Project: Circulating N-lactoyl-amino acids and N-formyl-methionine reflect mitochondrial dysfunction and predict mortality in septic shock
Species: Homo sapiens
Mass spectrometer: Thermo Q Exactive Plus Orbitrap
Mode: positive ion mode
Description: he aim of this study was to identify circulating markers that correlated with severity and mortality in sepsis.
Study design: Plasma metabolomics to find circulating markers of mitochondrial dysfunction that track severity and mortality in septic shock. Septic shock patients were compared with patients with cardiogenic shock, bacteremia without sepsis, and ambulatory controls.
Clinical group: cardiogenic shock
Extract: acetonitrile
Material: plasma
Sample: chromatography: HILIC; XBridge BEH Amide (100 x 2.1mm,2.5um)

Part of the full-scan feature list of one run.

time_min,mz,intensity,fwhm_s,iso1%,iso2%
5.72,191.114,9.0e6,6,-,-
5.72,448.978,8.5e6,9,12,6
5.72,173.030,5.2e6,5,-,-
5.72,530.982,4.5e6,9,14,-
5.72,266.098,2.9e6,8,10,-
5.72,275.154,2.7e6,9,-,-
5.72,612.984,2.5e6,9,19,-
5.72,328.035,2.0e6,5,-,-
5.72,137.029,1.7e6,8,-,-
5.72,337.036,1.3e6,6,-,-
5.74,175.140,4.2e6,6,-,-
5.76,122.010,1.2e7,6,-,-
5.76,284.009,1.0e7,6,7,-
5.76,286.016,9.6e6,6,4,-
5.76,448.015,3.2e6,5,-,-
5.76,450.022,2.9e6,6,-,-
5.76,530.019,2.9e6,5,-,-
5.76,368.019,2.8e6,6,-,-
5.76,269.014,2.8e6,7,-,-
5.76,532.025,2.7e6,5,-,-
5.76,366.012,2.6e6,5,-,-
5.76,202.006,1.9e6,5,-,-
5.76,612.022,1.8e6,6,19,-
5.76,204.013,1.8e6,5,-,-
5.76,614.028,1.6e6,6,-,-
5.76,187.004,1.5e6,8,-,-
5.76,309.977,1.4e6,6,-,-
5.76,241.999,1.3e6,6,-,-
5.76,307.971,1.3e6,7,-,-
5.78,694.987,1.3e6,10,20,-
5.80,813.999,1.5e6,11,56,-
5.80,269.018,1.3e6,22,-,-
5.82,761.017,1.5e7,13,22,5
5.82,567.989,9.0e6,10,-,-
5.82,608.991,6.1e6,9,10,-
5.82,649.993,4.6e6,14,40,-
5.82,925.023,4.5e6,11,27,11
5.82,690.994,3.7e6,10,18,-
5.82,731.996,2.9e6,9,14,-
5.82,254.983,2.7e6,36,-,-
5.82,609.493,1.9e6,9,-,-
5.82,907.983,1.3e6,9,18,-
5.83,268.999,5.2e8,36,7,1
5.83,104.992,4.0e8,18,2,1
5.83,186.995,2.8e8,37,5,1
5.83,351.001,1.5e8,36,9,-
5.83,433.005,1.2e8,21,11,3
5.83,515.008,7.8e7,20,13,3
5.83,597.010,4.2e7,13,15,4
5.83,679.014,2.5e7,13,19,5
5.83,146.019,1.5e7,37,4,-
5.83,843.020,9.7e6,11,23,5
5.83,526.988,8.5e6,11,12,-
5.83,866.981,5.8e6,18,-,-
5.83,516.987,3.4e6,34,15,-
5.83,948.984,2.8e6,11,29,-
5.83,527.490,2.7e6,10,38,-
5.83,568.491,2.6e6,10,-,-
5.83,772.997,2.5e6,9,15,-
5.83,855.001,1.3e6,9,65,-
5.87,229.155,1.3e6,6,-,-
5.89,191.040,4.2e7,6,5,-
5.89,169.058,2.5e7,6,6,-
5.89,147.076,1.4e7,6,7,-
5.89,355.046,1.2e7,6,13,-
5.89,273.043,1.1e7,6,7,-
5.89,130.050,1.0e7,5,5,-
5.89,437.049,6.6e6,6,11,-
5.89,519.053,6.1e6,6,15,-
5.89,601.055,5.3e6,6,17,-
5.89,295.025,3.1e6,6,-,-
5.89,151.048,2.8e6,6,-,-
5.89,213.022,2.6e6,6,-,-
5.89,379.008,2.3e6,6,-,-
5.89,152.032,2.1e6,6,-,-
5.89,461.011,2.0e6,6,-,-
5.89,625.016,1.8e6,6,-,-
5.89,84.044,1.8e6,6,-,-
5.89,765.062,1.7e6,6,-,-
5.89,441.094,1.3e6,5,-,-
5.89,543.014,1.3e6,6,-,-
5.91,683.059,2.5e6,6,-,-
5.91,570.012,1.4e6,6,-,-
5.95,200.041,2.9e6,10,6,-
5.95,178.059,2.7e6,9,-,-
5.95,156.077,2.6e6,9,-,-
5.97,150.014,1.0e7,6,-,-
5.97,153.024,9.1e6,6,-,-
5.97,144.985,4.1e6,20,-,-
5.97,317.030,3.9e6,6,-,-
5.97,314.020,3.8e6,6,-,-
5.97,232.017,2.2e6,6,-,-
5.97,235.027,2.2e6,6,-,-
5.97,106.050,1.7e6,6,-,-
5.97,396.023,1.5e6,6,-,-
5.97,109.060,1.4e6,7,-,-
5.97,478.026,1.4e6,6,-,-
5.97,399.033,1.3e6,6,-,-
5.99,104.107,4.4e6,3,-,-
5.99,104.996,4.0e6,36,-,-
5.99,177.025,3.6e6,7,-,-
5.99,187.006,1.3e6,14,-,-
6.01,280.092,3.4e6,5,-,-
6.01,362.095,1.7e6,5,-,-
6.01,155.043,1.3e6,7,-,-
6.01,259.028,1.3e6,6,-,-
6.03,146.118,5.2e6,6,10,-
6.03,168.100,1.7e6,6,-,-
6.03,250.103,1.4e6,6,-,-
6.08,192.024,5.7e6,6,-,-
6.08,214.006,4.8e6,6,-,-
6.08,170.092,4.2e6,6,7,-
6.08,148.060,3.4e6,6,-,-
6.08,296.009,2.4e6,6,-,-
6.08,214.056,2.2e6,6,-,-
6.08,253.999,1.4e6,6,-,-
6.10,220.067,6.1e6,5,-,-
6.10,198.085,5.8e6,5,7,-
6.10,210.957,3.5e6,28,-,-
6.10,384.073,2.5e6,5,-,-
6.10,302.070,2.2e6,5,-,-
6.10,176.103,1.9e6,6,-,-
6.12,128.954,1.4e8,37,1,1
6.12,250.949,1.3e7,24,4,-
6.12,332.952,6.6e6,31,-,-
6.12,144.985,4.6e6,11,-,-
6.12,398.924,4.4e6,23,-,-
6.12,160.133,3.8e6,6,12,-
6.12,316.921,3.5e6,23,-,-
6.12,685.935,1.5e6,20,-,-
6.12,832.900,1.3e6,21,15,-
6.14,104.989,2.6e6,14,-,-
6.14,458.945,2.2e6,33,-,-
6.16,509.948,3.7e6,21,-,-
6.20,578.961,2.5e6,21,-,-
6.22,104.992,3.8e8,20,-,-
6.22,226.988,6.7e7,37,4,-
6.22,292.960,6.5e7,36,5,1
6.22,374.963,3.5e7,34,9,-
6.22,538.969,3.1e7,13,11,2
6.22,456.966,2.5e7,34,11,-
6.22,679.013,2.3e7,10,19,-
6.22,620.972,2.1e7,11,14,3
6.22,702.975,1.5e7,11,17,3
6.22,526.988,1.0e7,10,9,-
6.22,567.989,9.9e6,9,10,-
6.22,866.981,6.7e6,10,21,-
6.22,497.967,6.1e6,11,7,-
6.22,579.970,6.1e6,11,-,-
6.22,480.927,5.6e6,23,-,-
6.22,562.930,5.2e6,22,10,-
6.22,644.933,5.1e6,21,13,-
6.22,661.973,4.6e6,10,15,-
6.22,496.958,4.1e6,23,-,-
6.22,550.949,3.9e6,13,9,-
6.22,808.939,3.6e6,13,20,-
6.22,632.952,3.6e6,21,-,-
6.22,591.951,3.3e6,13,12,-
6.22,485.986,3.2e6,9,10,-
6.22,743.976,2.9e6,10,15,-
6.22,673.954,2.9e6,13,13,-
6.22,269.014,2.8e6,11,-,-
6.22,714.955,2.6e6,13,-,-
6.22,527.490,2.5e6,10,36,-
6.22,540.948,2.4e6,21,13,-
6.22,890.942,2.3e6,21,-,-
6.22,472.997,2.3e6,13,-,-
6.22,568.491,2.3e6,10,45,-
6.22,539.470,2.3e6,10,-,-
6.22,390.994,2.2e6,34,-,-
6.22,755.957,2.0e6,10,20,-
6.22,521.928,2.0e6,21,-,-
6.22,580.472,2.0e6,9,-,-
6.22,825.979,2.0e6,9,56,-
6.22,603.931,1.9e6,21,-,-
6.22,650.494,1.7e6,9,-,-
6.22,878.961,1.6e6,10,-,-
6.22,621.473,1.6e6,10,-,-
6.22,785.479,1.3e6,8,143,-
6.22,732.497,1.3e6,7,-,-
6.22,704.953,1.3e6,21,-,-
6.22,972.945,1.3e6,10,16,-
6.24,761.016,1.4e7,10,19,5
6.24,784.978,1.1e7,11,16,-
6.24,843.020,8.7e6,10,21,-
6.24,608.991,6.4e6,9,12,-
6.24,649.992,4.4e6,9,-,-
6.24,925.023,4.3e6,9,28,7
6.24,690.994,3.7e6,9,19,-
6.24,731.995,3.1e6,9,15,-
6.24,948.984,3.0e6,10,-,-
6.24,468.946,2.7e6,20,-,-
6.24,772.997,2.6e6,9,15,-
6.24,796.959,2.0e6,10,16,-
6.24,813.999,1.8e6,8,24,-
6.24,609.493,1.8e6,8,44,-
6.24,837.960,1.7e6,10,-,-
6.24,662.475,1.6e6,9,43,-
6.24,855.001,1.6e6,7,23,-
6.24,498.469,1.5e6,11,-,-
6.24,907.983,1.4e6,7,-,-
6.24,691.496,1.4e6,8,51,-
6.26,726.936,4.2e6,21,-,-
6.26,622.951,2.1e6,22,14,-
6.26,270.977,1.4e6,37,-,-
6.27,414.955,3.5e6,24,-,-
6.27,376.942,2.7e6,25,-,-
6.29,234.918,4.3e6,5,-,-
6.29,463.016,3.1e6,3,-,-
6.29,168.946,2.7e6,14,-,-
6.29,545.019,1.7e6,3,32,-
6.29,274.910,1.6e6,5,-,-
6.31,359.031,3.4e7,6,20,13
6.31,381.013,1.3e7,5,21,12
6.31,178.059,6.3e6,12,-,-
6.31,203.053,5.4e6,5,-,-
6.31,421.005,3.5e6,5,-,-
6.31,365.105,3.4e6,5,-,-
6.31,443.013,2.0e6,5,23,14
6.31,717.055,1.3e6,5,41,27
6.33,315.067,9.4e7,5,22,13
6.33,337.049,6.0e7,6,21,13
6.33,170.092,2.0e7,14,7,-
6.33,169.058,7.7e6,5,-,-
6.33,198.085,3.2e6,6,-,-
6.33,651.109,3.0e6,5,45,-
6.33,629.127,2.5e6,5,56,-
6.33,673.091,2.3e6,5,43,-
6.33,293.098,1.8e6,5,12,-
6.33,695.073,1.7e6,5,44,32
6.33,176.103,1.4e6,5,7,-
6.35,156.077,2.2e7,14,0,1
6.35,377.146,1.0e7,5,-,-
6.35,157.080,1.4e6,14,9,68
6.35,376.142,1.3e6,5,-,-
6.37,110.071,3.3e6,14,-,-
6.37,393.119,1.4e6,16,-,-
6.45,372.190,1.7e6,10,-,-
6.53,276.119,4.7e6,5,11,-
6.55,293.098,3.5e7,4,11,-
6.55,235.093,1.7e7,4,9,1
6.55,229.118,1.2e7,5,11,1
6.55,315.080,8.5e6,4,11,-
6.55,147.077,7.8e6,6,6,-
6.55,130.050,5.4e6,6,6,-
6.55,142.939,5.3e6,6,-,-
6.55,249.108,3.1e6,4,11,-
6.55,164.921,2.7e6,7,-,-
6.55,262.888,2.4e6,5,-,-
6.55,191.103,1.3e6,15,7,-
6.57,118.086,1.5e6,17,5,-
6.64,337.062,2.4e6,4,-,-
6.66,315.080,3.3e8,15,11,2
6.66,187.071,4.3e6,6,8,-
6.66,159.076,1.5e6,5,-,-
6.67,189.087,1.2e7,9,7,-
6.67,235.092,9.0e6,15,9,-
6.67,351.151,2.0e6,5,-,-
6.69,293.098,1.6e9,6,11,2
6.69,623.135,3.6e7,6,23,6
6.69,160.060,2.8e7,6,7,1
6.69,132.066,1.1e7,6,6,-
6.69,953.173,3.3e6,5,32,11
6.69,915.227,2.8e6,5,35,-
6.69,645.118,1.7e6,7,25,-
6.69,114.055,1.4e6,7,-,-
6.69,73.273,1.3e6,6,-,-
6.71,331.045,3.1e8,6,10,2
6.71,661.082,3.6e7,5,22,6
6.71,372.071,2.0e7,7,11,2
6.71,496.063,1.2e7,5,42,-
6.71,247.092,8.7e6,7,10,-
6.71,353.027,8.5e6,8,12,-
6.71,391.066,6.3e6,6,11,-
6.71,335.038,5.9e6,6,10,-
6.71,186.539,3.2e6,6,-,-
6.71,991.120,1.6e6,5,37,-
6.71,665.075,1.5e6,5,-,-
6.71,287.055,1.4e6,6,-,-
6.71,661.583,1.3e6,5,-,-
6.81,331.053,5.1e6,9,12,-
6.81,156.077,1.9e6,6,-,-
6.81,118.086,1.3e6,9,-,-
6.87,323.181,1.7e6,6,13,-
6.87,131.082,1.6e6,5,6,-
6.89,147.076,3.4e6,9,-,-
6.89,282.058,3.1e6,8,8,8
6.91,346.009,2.1e6,26,-,-
6.93,337.172,6.3e6,6,13,2
6.93,343.192,3.7e6,7,6,-
6.97,170.092,4.6e6,39,8,-
6.97,147.077,3.7e6,29,6,-
6.97,295.150,3.2e6,6,12,2
6.97,130.050,2.6e6,37,6,-
6.97,301.170,1.8e6,6,5,-
6.97,118.086,1.6e6,74,-,-
7.05,309.166,4.4e6,7,13,2
7.05,315.186,2.6e6,7,7,2
7.07,156.077,8.2e6,40,7,-
7.07,241.031,7.0e6,11,6,8
7.07,263.013,2.2e6,12,7,9
7.07,278.987,1.5e6,12,5,11
7.07,110.071,1.3e6,39,6,-
7.22,122.081,1.4e6,68,-,-
7.30,184.074,1.5e6,14,6,-
7.58,203.151,2.2e7,10,9,-
7.97,189.135,1.4e7,9,8,-
8.05,130.098,4.5e6,9,5,-
8.05,127.098,1.9e6,7,6,-
8.05,197.101,1.9e6,10,7,-
8.09,175.119,1.7e8,17,7,-
8.09,176.116,2.5e6,17,6,-
8.11,118.086,1.5e6,5,6,-
8.15,148.116,2.0e6,6,-,-
8.17,161.129,7.3e7,10,8,-
8.19,130.086,1.9e7,13,7,-
8.19,84.081,5.9e6,12,6,-
8.19,169.095,2.6e6,17,6,-
8.19,102.091,1.6e6,7,4,-
8.21,147.113,3.4e7,15,7,-
8.21,189.160,1.5e7,9,10,-
8.21,116.071,7.7e6,44,5,-
8.21,191.077,1.4e6,18,7,-
8.21,98.096,1.4e6,10,5,3
8.23,133.097,8.0e6,42,6,-
8.23,115.087,1.9e6,44,5,-
8.23,118.086,1.7e6,11,-,-
8.33,84.081,2.5e6,11,-,-
8.37,118.086,1.6e6,119,-,-
8.48,175.144,4.1e6,4,-,-
8.56,175.144,1.9e7,11,9,-
9.03,346.009,3.0e6,66,12,2
9.24,315.080,1.2e7,61,11,-
9.37,122.081,1.5e6,236,-,-
10.67,118.086,1.5e6,30,-,-
11.17,118.086,1.5e6,35,-,-
14.16,118.086,1.4e6,82,-,-
14.27,276.196,1.4e6,7,18,-
14.31,122.081,1.7e6,68,4,-
14.75,256.300,5.2e6,10,17,1
15.09,130.159,2.9e6,7,8,-
